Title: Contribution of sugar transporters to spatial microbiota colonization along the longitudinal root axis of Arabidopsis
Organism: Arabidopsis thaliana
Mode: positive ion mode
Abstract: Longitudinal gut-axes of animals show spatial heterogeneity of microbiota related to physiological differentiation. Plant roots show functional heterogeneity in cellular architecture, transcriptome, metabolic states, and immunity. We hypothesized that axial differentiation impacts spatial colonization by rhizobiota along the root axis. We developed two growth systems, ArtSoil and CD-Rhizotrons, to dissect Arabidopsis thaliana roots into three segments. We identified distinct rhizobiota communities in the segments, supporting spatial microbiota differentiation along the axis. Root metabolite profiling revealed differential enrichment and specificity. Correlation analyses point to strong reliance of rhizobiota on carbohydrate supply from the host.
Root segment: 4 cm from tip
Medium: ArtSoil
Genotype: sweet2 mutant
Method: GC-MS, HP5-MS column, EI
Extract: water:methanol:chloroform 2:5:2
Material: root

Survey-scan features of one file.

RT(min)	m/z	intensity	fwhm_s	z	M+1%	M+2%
5.73	141.0	1.5e3	1	-	-	-
5.74	112.1	7.5e3	1	-	-	-
5.74	129.0	2.2e3	2	-	-	-
5.74	68.0	1.2e3	2	-	-	-
5.76	154.0	1.2e3	2	-	-	-
5.78	99.1	5.8e3	1	-	-	-
5.78	129.1	4.4e3	2	-	-	-
5.78	98.1	4.7e3	2	-	-	-
5.78	83.0	2.5e3	2	-	-	-
5.80	251.0	3.4e3	1	-	-	-
5.81	190.1	6.2e3	2	-	-	-
5.81	116.0	3.5e3	3	-	-	-
5.81	101.0	3.5e3	3	-	-	-
5.81	205.1	2.2e3	2	-	-	-
5.81	162.9	1.4e3	2	-	-	-
5.82	150.0	3.9e3	3	-	-	-
5.82	151.0	1.7e3	2	-	-	-
5.83	142.0	1.1e3	1	-	-	-
5.83	175.1	6.4e3	1	1	18	10
5.83	160.0	2.9e3	1	1	19	12
5.86	219.1	2.4e3	2	1	22	-
5.90	241.0	4.1e3	1	1	13	-
5.90	197.0	3.9e3	1	1	21	-
5.90	120.0	3.3e3	2	-	-	-
5.91	146.1	5.1e3	2	-	-	-
5.91	139.0	1.4e3	2	-	-	-
5.91	112.0	2.4e3	2	-	-	-
5.91	94.9	1.7e3	2	-	-	-
5.91	139.9	1.1e3	2	-	-	-
5.92	122.0	7.4e3	1	1	14	11
5.92	181.0	3.5e3	1	1	14	-
5.92	66.9	2.6e3	15	-	-	-
5.92	96.0	2.3e3	5	-	-	-
5.92	137.0	2.3e3	1	-	-	-
5.92	92.0	1.8e3	2	-	-	-
5.92	137.9	1.2e3	2	-	-	-
5.95	189.0	2.5e3	2	-	-	-
5.95	191.0	8.7e3	2	-	-	-
5.95	279.0	5.5e3	1	-	-	-
5.95	193.0	3.5e3	1	-	-	-
